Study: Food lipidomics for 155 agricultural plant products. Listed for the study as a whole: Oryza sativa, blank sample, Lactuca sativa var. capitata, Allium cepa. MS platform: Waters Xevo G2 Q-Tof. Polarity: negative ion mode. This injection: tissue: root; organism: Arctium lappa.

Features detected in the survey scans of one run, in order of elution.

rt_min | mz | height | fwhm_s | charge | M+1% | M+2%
6.69 | 793.427 | 2.7e2 | 3 | - | - | -
6.69 | 110.037 | 2.2e2 | 1 | - | - | -
6.69 | 694.457 | 3.5e2 | 2 | - | - | -
6.69 | 884.631 | 1.7e2 | 2 | - | - | -
6.70 | 870.622 | 3.6e2 | 6 | - | - | -
6.70 | 320.711 | 2.8e2 | 1 | - | - | -
6.70 | 792.435 | 1.7e2 | 2 | - | - | -
6.70 | 142.881 | 2.5e2 | 2 | - | - | -
6.70 | 1445.974 | 1.5e2 | 2 | - | - | -
6.71 | 691.450 | 2.4e2 | 1 | - | - | -
6.71 | 124.049 | 1.7e2 | 2 | - | - | -
6.72 | 100.933 | 2.8e2 | 2 | - | - | -
6.72 | 868.614 | 2.3e2 | 2 | - | - | -
6.72 | 691.438 | 2.9e2 | 1 | - | - | -
6.72 | 106.037 | 1.5e2 | 1 | - | - | -
6.72 | 813.400 | 1.5e2 | 3 | - | - | -
6.73 | 106.046 | 1.7e2 | 1 | - | - | -
6.74 | 698.488 | 2.8e2 | 2 | - | - | -
6.74 | 324.713 | 2.2e2 | 1 | - | - | -
6.74 | 107.023 | 1.4e2 | 3 | - | - | -
6.74 | 1443.929 | 5.6e2 | 4 | - | - | -
6.74 | 125.031 | 1.8e2 | 1 | - | - | -
6.74 | 884.627 | 1.7e2 | 3 | - | - | -
6.75 | 673.483 | 2.4e2 | 1 | - | - | -
6.75 | 197.809 | 3.6e2 | 2 | - | - | -
6.75 | 670.453 | 2.6e2 | 3 | - | - | -
6.76 | 199.804 | 2.1e2 | 2 | - | - | -
6.76 | 154.917 | 1.4e2 | 3 | - | - | -
6.77 | 694.452 | 4.1e2 | 3 | - | - | -
6.77 | 672.473 | 4.0e2 | 2 | - | - | -
6.77 | 871.628 | 2.1e2 | 4 | - | - | -
6.77 | 868.593 | 2.0e2 | 3 | - | - | -
6.77 | 146.877 | 1.4e2 | 3 | - | - | -
6.77 | 142.882 | 3.2e2 | 5 | - | - | -
6.77 | 195.809 | 2.9e2 | 2 | - | - | -
6.77 | 134.034 | 2.3e2 | 3 | - | - | -
6.77 | 734.450 | 2.3e2 | 2 | - | - | -
6.78 | 753.403 | 2.4e2 | 2 | - | - | -
6.78 | 100.931 | 2.1e2 | 2 | - | - | -
6.78 | 1033.774 | 2.0e2 | 1 | - | - | -
6.79 | 770.436 | 2.9e2 | 2 | - | - | -
6.79 | 729.409 | 1.9e2 | 1 | - | - | -
6.79 | 144.881 | 4.0e2 | 3 | - | - | -
6.79 | 1034.804 | 2.2e2 | 2 | - | - | -
6.79 | 120.056 | 1.7e2 | 1 | - | - | -
6.79 | 691.427 | 3.9e2 | 5 | - | - | -
6.79 | 793.432 | 3.4e2 | 2 | - | - | -
6.80 | 106.039 | 3.3e2 | 2 | - | - | -
6.80 | 136.052 | 2.2e2 | 3 | - | - | -
6.81 | 870.613 | 4.2e2 | 2 | - | - | -
6.81 | 195.810 | 2.6e2 | 1 | - | - | -
6.81 | 123.056 | 2.4e2 | 2 | - | - | -
6.82 | 195.807 | 3.0e2 | 2 | - | - | -
6.82 | 792.420 | 1.4e2 | 5 | - | - | -
6.82 | 697.476 | 5.3e2 | 7 | - | - | -
6.83 | 1034.785 | 2.7e2 | 2 | - | - | -
6.83 | 322.715 | 2.1e2 | 3 | - | - | -
6.83 | 195.813 | 2.8e2 | 2 | - | - | -
6.84 | 1447.944 | 2.8e2 | 4 | - | - | -
6.84 | 756.451 | 2.6e2 | 3 | - | - | -
6.84 | 138.020 | 2.3e2 | 1 | - | - | -
6.84 | 106.039 | 2.2e2 | 3 | - | - | -
6.85 | 1444.907 | 4.8e2 | 2 | - | - | -
6.85 | 148.052 | 3.2e2 | 1 | - | - | -
6.85 | 870.601 | 2.2e2 | 2 | - | - | -
6.85 | 698.481 | 2.1e2 | 3 | - | - | -
6.86 | 871.630 | 2.5e2 | 2 | - | - | -
6.86 | 1468.914 | 2.1e2 | 2 | - | - | -
6.86 | 670.444 | 2.6e2 | 3 | - | - | -
6.86 | 134.037 | 1.6e2 | 2 | - | - | -
6.86 | 694.457 | 3.4e2 | 4 | - | - | -
6.86 | 729.431 | 1.9e2 | 1 | - | - | -
6.87 | 756.434 | 2.2e2 | 2 | 1 | 55 | -
6.87 | 739.428 | 1.8e2 | 2 | - | - | -
6.88 | 815.412 | 1.4e2 | 3 | - | - | -
6.88 | 199.805 | 1.8e2 | 3 | - | - | -
6.88 | 1447.947 | 4.5e2 | 8 | - | - | -
6.88 | 120.053 | 1.8e2 | 1 | - | - | -
6.89 | 868.573 | 2.2e2 | 1 | - | - | -
6.89 | 767.407 | 1.4e2 | 2 | - | - | -
6.90 | 697.472 | 5.2e2 | 1 | - | - | -
6.90 | 884.625 | 1.9e2 | 4 | - | - | -
6.90 | 219.849 | 1.7e2 | 2 | - | - | -
6.91 | 696.461 | 4.7e2 | 1 | - | - | -
6.91 | 870.611 | 3.8e2 | 3 | - | - | -
6.91 | 121.039 | 1.9e2 | 3 | - | - | -
6.91 | 815.403 | 1.7e2 | 2 | - | - | -
6.92 | 756.455 | 1.4e2 | 3 | - | - | -
6.93 | 324.717 | 1.5e2 | 2 | - | - | -
6.93 | 100.933 | 1.5e2 | 5 | - | - | -
6.93 | 157.933 | 1.4e2 | 3 | - | - | -
6.93 | 699.503 | 2.6e2 | 2 | - | - | -
6.94 | 144.881 | 4.2e2 | 1 | - | - | -
6.94 | 320.722 | 2.9e2 | 1 | - | - | -
6.94 | 734.456 | 2.2e2 | 1 | - | - | -
6.94 | 123.055 | 2.0e2 | 4 | - | - | -
6.94 | 669.448 | 4.5e2 | 2 | - | - | -
6.95 | 692.432 | 3.0e2 | 3 | - | - | -
6.95 | 322.715 | 2.8e2 | 2 | - | - | -
6.95 | 134.035 | 2.1e2 | 2 | - | - | -
6.95 | 106.041 | 1.7e2 | 4 | - | - | -
6.95 | 697.463 | 4.8e2 | 2 | - | - | -
6.95 | 769.439 | 2.4e2 | 3 | - | - | -
6.95 | 758.468 | 2.0e2 | 2 | - | - | -
6.96 | 731.432 | 2.8e2 | 1 | - | - | -
6.96 | 1448.933 | 1.8e2 | 1 | - | - | -
6.96 | 142.884 | 1.8e2 | 1 | - | - | -
6.96 | 127.052 | 1.5e2 | 2 | - | - | -
6.96 | 871.621 | 3.1e2 | 1 | - | - | -
6.97 | 195.808 | 3.8e2 | 1 | - | - | -
6.98 | 697.480 | 4.9e2 | 5 | - | - | -
6.98 | 673.477 | 3.6e2 | 2 | - | - | -
6.98 | 691.442 | 2.1e2 | 4 | - | - | -
6.99 | 734.466 | 3.1e2 | 2 | - | - | -
6.99 | 195.812 | 2.8e2 | 2 | - | - | -
6.99 | 793.428 | 2.5e2 | 5 | - | - | -
6.99 | 754.412 | 2.0e2 | 3 | - | - | -
6.99 | 182.837 | 2.7e2 | 2 | - | - | -
6.99 | 756.430 | 1.5e2 | 2 | - | - | -
7.00 | 694.452 | 4.1e2 | 2 | - | - | -
7.00 | 791.422 | 2.4e2 | 4 | - | - | -
7.01 | 699.481 | 2.9e2 | 2 | - | - | -
7.01 | 691.429 | 2.8e2 | 2 | - | - | -
7.01 | 144.882 | 3.3e2 | 4 | - | - | -
7.01 | 195.806 | 2.6e2 | 2 | - | - | -
7.01 | 187.944 | 2.7e2 | 1 | - | - | -
7.02 | 734.453 | 2.7e2 | 4 | - | - | -
7.02 | 134.034 | 1.7e2 | 4 | - | - | -
7.02 | 770.439 | 1.7e2 | 1 | - | - | -
7.03 | 758.458 | 1.8e2 | 2 | - | - | -
7.03 | 123.056 | 3.5e2 | 4 | - | - | -
7.04 | 1445.920 | 5.2e2 | 3 | - | - | -
7.04 | 751.409 | 1.6e2 | 3 | - | - | -
7.04 | 813.378 | 2.1e2 | 3 | - | - | -
7.05 | 1443.909 | 2.6e2 | 2 | - | - | -
7.05 | 1446.961 | 3.1e2 | 2 | - | - | -
7.05 | 795.609 | 2.5e2 | 1 | - | - | -
7.06 | 1448.963 | 2.2e2 | 4 | - | - | -
7.06 | 793.438 | 2.0e2 | 2 | - | - | -
7.07 | 756.447 | 1.8e2 | 2 | - | - | -
7.07 | 124.050 | 2.3e2 | 1 | - | - | -
7.07 | 106.042 | 2.3e2 | 2 | - | - | -
7.07 | 187.939 | 1.5e2 | 2 | - | - | -
7.07 | 751.392 | 1.4e2 | 1 | - | - | -
7.08 | 697.472 | 4.8e2 | 4 | 1 | 36 | -
7.08 | 112.998 | 1.7e2 | 2 | - | - | -
7.08 | 868.590 | 2.2e2 | 3 | - | - | -
7.08 | 789.408 | 1.8e2 | 2 | - | - | -
7.09 | 791.416 | 2.8e2 | 4 | - | - | -
7.10 | 142.882 | 3.0e2 | 4 | - | - | -
7.10 | 670.453 | 2.6e2 | 2 | - | - | -
7.10 | 324.711 | 2.1e2 | 2 | - | - | -
7.10 | 144.879 | 2.0e2 | 3 | - | - | -
7.10 | 127.051 | 1.9e2 | 3 | - | - | -
7.10 | 150.064 | 1.8e2 | 3 | - | - | -
7.10 | 195.813 | 3.0e2 | 3 | - | - | -
7.10 | 698.471 | 2.2e2 | 2 | - | - | -
7.10 | 125.033 | 1.5e2 | 2 | - | - | -
7.10 | 763.448 | 1.4e2 | 3 | - | - | -
7.11 | 199.805 | 2.8e2 | 2 | - | - | -
7.11 | 870.616 | 2.8e2 | 3 | 1 | 42 | -
7.12 | 1443.928 | 1.8e2 | 4 | - | - | -
7.12 | 148.051 | 1.7e2 | 3 | - | - | -
7.12 | 794.628 | 5.1e2 | 1 | - | - | -
7.12 | 322.713 | 3.0e2 | 2 | - | - | -
7.13 | 195.810 | 4.2e2 | 3 | - | - | -
7.13 | 127.044 | 1.5e2 | 2 | - | - | -
7.14 | 673.474 | 3.7e2 | 4 | - | - | -
7.14 | 1444.930 | 2.7e2 | 2 | - | - | -
7.14 | 107.025 | 1.9e2 | 2 | - | - | -
7.14 | 182.835 | 2.4e2 | 2 | - | - | -
7.15 | 1447.954 | 5.5e2 | 10 | - | - | -
7.15 | 197.809 | 4.3e2 | 6 | - | - | -
7.15 | 144.882 | 3.6e2 | 4 | - | - | -
7.15 | 699.493 | 2.3e2 | 2 | - | - | -
7.16 | 794.618 | 4.0e2 | 1 | - | - | -
7.16 | 123.054 | 1.8e2 | 4 | - | - | -
7.16 | 670.439 | 4.8e2 | 1 | - | - | -
7.16 | 144.878 | 2.4e2 | 4 | - | - | -
7.17 | 100.935 | 1.8e2 | 1 | - | - | -
7.17 | 142.886 | 2.7e2 | 1 | - | - | -
7.17 | 162.843 | 1.7e2 | 1 | - | - | -
7.17 | 124.053 | 2.7e2 | 1 | - | - | -
7.17 | 127.052 | 1.9e2 | 5 | - | - | -
7.17 | 1444.908 | 1.8e2 | 3 | - | - | -
7.18 | 769.425 | 2.0e2 | 7 | - | - | -
7.19 | 197.806 | 3.6e2 | 9 | - | - | -
7.20 | 195.811 | 3.2e2 | 2 | - | - | -
7.20 | 219.844 | 2.0e2 | 3 | - | - | -
7.20 | 1449.957 | 1.7e2 | 3 | - | - | -
7.20 | 1448.984 | 3.3e2 | 3 | - | - | -
7.20 | 187.938 | 1.8e2 | 2 | - | - | -
7.21 | 697.486 | 4.1e2 | 2 | - | - | -
7.21 | 1467.918 | 1.5e2 | 1 | - | - | -
7.21 | 139.012 | 1.7e2 | 2 | - | - | -
7.22 | 793.441 | 3.3e2 | 2 | - | - | -
7.22 | 134.036 | 1.4e2 | 2 | - | - | -
7.22 | 1448.940 | 4.8e2 | 4 | - | - | -
7.22 | 868.626 | 3.4e2 | 1 | - | - | -
7.22 | 142.884 | 2.9e2 | 2 | - | - | -
7.23 | 1447.964 | 4.8e2 | 2 | - | - | -
7.23 | 791.416 | 1.8e2 | 2 | - | - | -
7.23 | 286.750 | 1.8e2 | 1 | - | - | -
7.24 | 324.710 | 2.1e2 | 2 | - | - | -
7.24 | 670.455 | 3.0e2 | 2 | - | - | -
7.24 | 791.402 | 1.9e2 | 2 | - | - | -
7.25 | 194.081 | 1.5e2 | 2 | - | - | -
7.25 | 485.276 | 1.4e2 | 3 | - | - | -
7.25 | 696.476 | 5.3e2 | 2 | - | - | -
7.25 | 1443.929 | 2.7e2 | 1 | - | - | -
7.26 | 139.007 | 2.5e2 | 3 | - | - | -
7.26 | 195.811 | 2.5e2 | 1 | - | - | -
7.26 | 793.425 | 2.4e2 | 4 | - | - | -
7.26 | 130.045 | 2.3e2 | 1 | - | - | -
7.27 | 674.481 | 2.1e2 | 2 | - | - | -
7.28 | 756.444 | 2.9e2 | 1 | - | - | -
7.28 | 197.810 | 2.7e2 | 2 | - | - | -
7.29 | 322.714 | 5.0e2 | 2 | - | - | -
7.29 | 670.445 | 2.9e2 | 2 | - | - | -
7.29 | 1443.911 | 2.3e2 | 2 | - | - | -
7.29 | 698.479 | 3.0e2 | 1 | - | - | -
7.29 | 956.754 | 2.2e2 | 2 | - | - | -
7.30 | 195.812 | 2.2e2 | 1 | - | - | -
7.30 | 123.055 | 2.1e2 | 5 | - | - | -
7.30 | 699.501 | 1.8e2 | 1 | - | - | -
7.30 | 139.005 | 1.6e2 | 1 | - | - | -
7.30 | 1449.994 | 1.5e2 | 2 | - | - | -
7.31 | 955.749 | 2.3e2 | 1 | - | - | -
7.31 | 734.450 | 3.1e2 | 2 | - | - | -
7.31 | 700.499 | 1.6e2 | 2 | - | - | -
7.31 | 729.421 | 1.4e2 | 2 | - | - | -
7.31 | 133.044 | 2.0e2 | 2 | - | - | -
7.31 | 1444.936 | 1.4e2 | 1 | - | - | -
7.32 | 195.816 | 3.2e2 | 1 | - | - | -
7.32 | 123.057 | 3.8e2 | 1 | - | - | -
7.32 | 142.882 | 3.3e2 | 5 | - | - | -
7.32 | 322.715 | 2.5e2 | 2 | - | - | -
7.32 | 197.814 | 2.2e2 | 1 | - | - | -
7.33 | 1446.913 | 2.1e2 | 2 | - | - | -
7.33 | 182.836 | 1.6e2 | 2 | - | - | -
7.34 | 753.423 | 2.2e2 | 2 | - | - | -
7.34 | 219.849 | 1.8e2 | 5 | - | - | -
7.34 | 755.426 | 1.9e2 | 1 | - | - | -
7.34 | 669.446 | 5.2e2 | 5 | - | - | -
7.34 | 1445.926 | 2.8e2 | 2 | - | - | -
7.34 | 758.468 | 2.2e2 | 2 | - | - | -
7.34 | 137.008 | 1.4e2 | 2 | - | - | -
7.35 | 197.806 | 3.6e2 | 1 | - | - | -
7.35 | 956.747 | 1.8e2 | 2 | - | - | -
7.35 | 791.415 | 1.7e2 | 2 | - | - | -
7.35 | 322.720 | 2.7e2 | 2 | - | - | -
7.35 | 734.464 | 2.0e2 | 3 | - | - | -
7.36 | 769.431 | 4.2e2 | 2 | - | - | -
7.36 | 320.716 | 2.5e2 | 2 | - | - | -
7.36 | 120.052 | 1.7e2 | 1 | - | - | -
7.36 | 127.049 | 3.4e2 | 1 | - | - | -
7.36 | 112.992 | 2.7e2 | 1 | - | - | -
7.36 | 124.050 | 2.0e2 | 2 | - | - | -
7.36 | 870.611 | 1.9e2 | 3 | - | - | -
7.37 | 1446.951 | 2.4e2 | 3 | - | - | -
7.37 | 1447.930 | 1.7e2 | 1 | - | - | -
7.38 | 148.044 | 2.0e2 | 1 | - | - | -
7.38 | 1443.944 | 1.7e2 | 2 | - | - | -
7.39 | 322.717 | 2.8e2 | 2 | - | - | -
7.39 | 320.709 | 2.6e2 | 2 | - | - | -
7.39 | 955.767 | 4.3e2 | 2 | - | - | -
7.39 | 757.460 | 2.1e2 | 2 | - | - | -
7.39 | 670.443 | 2.0e2 | 2 | - | - | -
7.39 | 870.615 | 1.8e2 | 1 | 1 | 63 | -
7.39 | 219.843 | 1.6e2 | 2 | - | - | -
7.40 | 197.805 | 4.4e2 | 2 | - | - | -
7.40 | 245.949 | 1.5e2 | 2 | - | - | -
7.41 | 756.445 | 2.8e2 | 5 | - | - | -
7.41 | 320.721 | 2.3e2 | 2 | - | - | -
7.41 | 1448.975 | 1.9e2 | 3 | - | - | -
7.41 | 694.455 | 4.8e2 | 7 | - | - | -
7.41 | 142.880 | 2.8e2 | 1 | - | - | -
7.41 | 148.049 | 2.3e2 | 4 | - | - | -
7.41 | 1449.957 | 2.2e2 | 2 | - | - | -
7.41 | 670.439 | 2.0e2 | 2 | - | - | -
7.41 | 144.880 | 3.8e2 | 3 | - | - | -
7.41 | 1445.955 | 2.1e2 | 1 | - | - | -
7.42 | 1446.958 | 3.4e2 | 1 | - | - | -
7.43 | 106.039 | 5.2e2 | 1 | - | - | -
7.43 | 197.811 | 3.3e2 | 3 | - | - | -
7.43 | 739.456 | 3.2e2 | 1 | - | - | -
7.43 | 815.417 | 1.7e2 | 3 | - | - | -
7.43 | 692.436 | 1.7e2 | 2 | - | - | -
7.44 | 791.414 | 4.0e2 | 4 | - | - | -
7.44 | 158.980 | 2.2e2 | 1 | - | - | -
7.45 | 1446.956 | 3.3e2 | 2 | - | - | -
7.45 | 194.928 | 1.9e2 | 3 | - | - | -
7.45 | 793.418 | 1.5e2 | 2 | - | - | -
7.46 | 698.492 | 2.2e2 | 2 | - | - | -
7.46 | 199.806 | 2.0e2 | 3 | - | - | -
7.46 | 136.052 | 2.4e2 | 3 | - | - | -
7.46 | 734.453 | 2.3e2 | 3 | - | - | -
7.46 | 884.639 | 1.5e2 | 3 | - | - | -
7.47 | 1445.963 | 3.5e2 | 2 | - | - | -
7.47 | 769.425 | 2.7e2 | 2 | - | - | -
7.47 | 322.711 | 3.3e2 | 2 | - | - | -
7.48 | 197.805 | 5.0e2 | 3 | - | - | -
7.48 | 1445.925 | 3.4e2 | 1 | - | - | -
7.48 | 110.042 | 1.7e2 | 5 | - | - | -
7.48 | 148.054 | 1.4e2 | 1 | - | - | -
7.48 | 144.884 | 3.9e2 | 2 | - | - | -
7.48 | 106.039 | 1.8e2 | 5 | - | - | -
7.48 | 729.424 | 1.4e2 | 3 | - | - | -
7.49 | 691.435 | 2.6e2 | 6 | 1 | 49 | -
7.49 | 485.275 | 1.9e2 | 5 | - | - | -
7.49 | 187.937 | 1.4e2 | 2 | - | - | -
7.50 | 216.905 | 1.4e2 | 1 | - | - | -
7.50 | 139.049 | 1.8e2 | 2 | - | - | -
7.50 | 120.056 | 1.5e2 | 2 | - | - | -
7.50 | 139.009 | 3.6e2 | 2 | - | - | -
7.50 | 791.403 | 1.8e2 | 2 | - | - | -
7.51 | 219.843 | 3.3e2 | 2 | - | - | -
7.51 | 134.034 | 2.3e2 | 2 | - | - | -
7.51 | 670.445 | 2.0e2 | 2 | - | - | -
7.52 | 793.419 | 1.9e2 | 2 | - | - | -
7.52 | 1447.945 | 1.9e2 | 4 | - | - | -
7.52 | 697.472 | 4.9e2 | 4 | - | - | -
7.52 | 136.052 | 1.9e2 | 2 | - | - | -
7.52 | 734.464 | 1.4e2 | 2 | - | - | -
7.53 | 959.745 | 1.7e2 | 2 | - | - | -
7.53 | 158.976 | 1.7e2 | 3 | - | - | -
7.53 | 231.936 | 1.6e2 | 3 | - | - | -
7.53 | 769.431 | 4.3e2 | 1 | - | - | -
7.53 | 970.779 | 2.3e2 | 2 | 1 | 52 | -
7.53 | 138.017 | 1.4e2 | 5 | - | - | -
7.54 | 320.720 | 2.8e2 | 2 | - | - | -
7.54 | 1115.873 | 2.7e2 | 2 | - | - | -
7.54 | 135.056 | 1.5e2 | 1 | - | - | -
7.54 | 767.410 | 2.1e2 | 2 | - | - | -
7.55 | 969.767 | 3.5e2 | 5 | - | - | -
7.55 | 148.054 | 2.0e2 | 2 | - | - | -
7.55 | 182.835 | 1.8e2 | 1 | - | - | -
7.55 | 697.485 | 4.0e2 | 2 | - | - | -
7.55 | 144.883 | 2.1e2 | 2 | - | - | -
7.55 | 793.437 | 3.3e2 | 2 | - | - | -
7.55 | 970.799 | 2.4e2 | 2 | - | - | -
7.55 | 729.415 | 1.7e2 | 4 | - | - | -
7.56 | 1116.877 | 3.2e2 | 2 | - | - | -
7.56 | 137.009 | 2.2e2 | 2 | - | - | -
7.57 | 813.406 | 1.8e2 | 3 | - | - | -
7.57 | 320.724 | 1.7e2 | 2 | - | - | -
7.58 | 134.039 | 2.9e2 | 1 | - | - | -
7.58 | 758.458 | 2.2e2 | 3 | - | - | -
7.58 | 709.432 | 1.5e2 | 1 | - | - | -
7.58 | 322.714 | 3.3e2 | 2 | - | - | -
7.59 | 100.934 | 1.9e2 | 3 | - | - | -
7.59 | 673.472 | 4.1e2 | 2 | - | - | -
7.59 | 780.442 | 3.0e2 | 2 | - | - | -
7.60 | 694.449 | 5.1e2 | 6 | - | - | -
7.60 | 139.011 | 1.5e2 | 2 | - | - | -
7.60 | 158.976 | 1.8e2 | 2 | - | - | -
7.61 | 106.039 | 3.8e2 | 2 | - | - | -
7.61 | 195.807 | 4.7e2 | 5 | - | - | -
7.62 | 123.054 | 3.0e2 | 2 | - | - | -
7.62 | 791.407 | 2.7e2 | 1 | - | - | -
7.62 | 729.429 | 1.9e2 | 2 | - | - | -
7.62 | 197.804 | 3.1e2 | 2 | - | - | -
7.62 | 144.883 | 2.0e2 | 2 | - | - | -
7.63 | 756.446 | 5.0e2 | 1 | - | - | -
7.63 | 142.877 | 3.3e2 | 2 | - | - | -
7.63 | 793.436 | 2.8e2 | 3 | - | - | -
7.64 | 137.012 | 1.4e2 | 3 | - | - | -
7.64 | 691.439 | 1.7e2 | 1 | - | - | -
7.65 | 106.042 | 2.8e2 | 1 | - | - | -
7.65 | 698.471 | 1.8e2 | 2 | - | - | -
7.65 | 127.052 | 1.8e2 | 3 | - | - | -
7.66 | 694.449 | 5.0e2 | 4 | - | - | -
7.66 | 791.413 | 4.0e2 | 1 | - | - | -
7.66 | 735.447 | 2.6e2 | 2 | - | - | -
7.66 | 870.621 | 1.8e2 | 3 | - | - | -
7.67 | 123.056 | 1.6e2 | 2 | - | - | -
7.68 | 868.599 | 3.8e2 | 1 | - | - | -
7.68 | 485.280 | 1.6e2 | 2 | - | - | -
7.68 | 195.812 | 3.2e2 | 2 | - | - | -
7.68 | 734.466 | 1.7e2 | 2 | - | - | -
7.68 | 1447.968 | 1.6e2 | 4 | - | - | -
7.69 | 197.808 | 4.8e2 | 6 | - | - | -
7.69 | 160.843 | 2.0e2 | 1 | - | - | -
7.70 | 201.957 | 2.9e2 | 1 | - | - | -
7.70 | 106.040 | 3.5e2 | 2 | - | - | -
7.71 | 119.021 | 2.5e2 | 1 | - | - | -
7.71 | 670.462 | 2.0e2 | 1 | - | - | -
7.71 | 107.025 | 1.6e2 | 1 | - | - | -
7.71 | 199.804 | 2.4e2 | 1 | - | - | -
7.71 | 142.887 | 1.7e2 | 5 | - | - | -
7.72 | 769.433 | 2.4e2 | 2 | - | - | -
7.72 | 144.882 | 4.2e2 | 2 | - | - | -
7.72 | 199.798 | 2.0e2 | 1 | - | - | -
7.72 | 734.455 | 2.5e2 | 1 | 1 | 36 | -
7.72 | 112.988 | 2.4e2 | 1 | - | - | -
7.72 | 729.436 | 2.0e2 | 1 | - | - | -
7.73 | 100.934 | 2.0e2 | 3 | - | - | -
7.74 | 320.713 | 1.6e2 | 1 | - | - | -
7.75 | 169.875 | 2.9e2 | 2 | - | - | -
7.75 | 769.406 | 1.6e2 | 2 | - | - | -
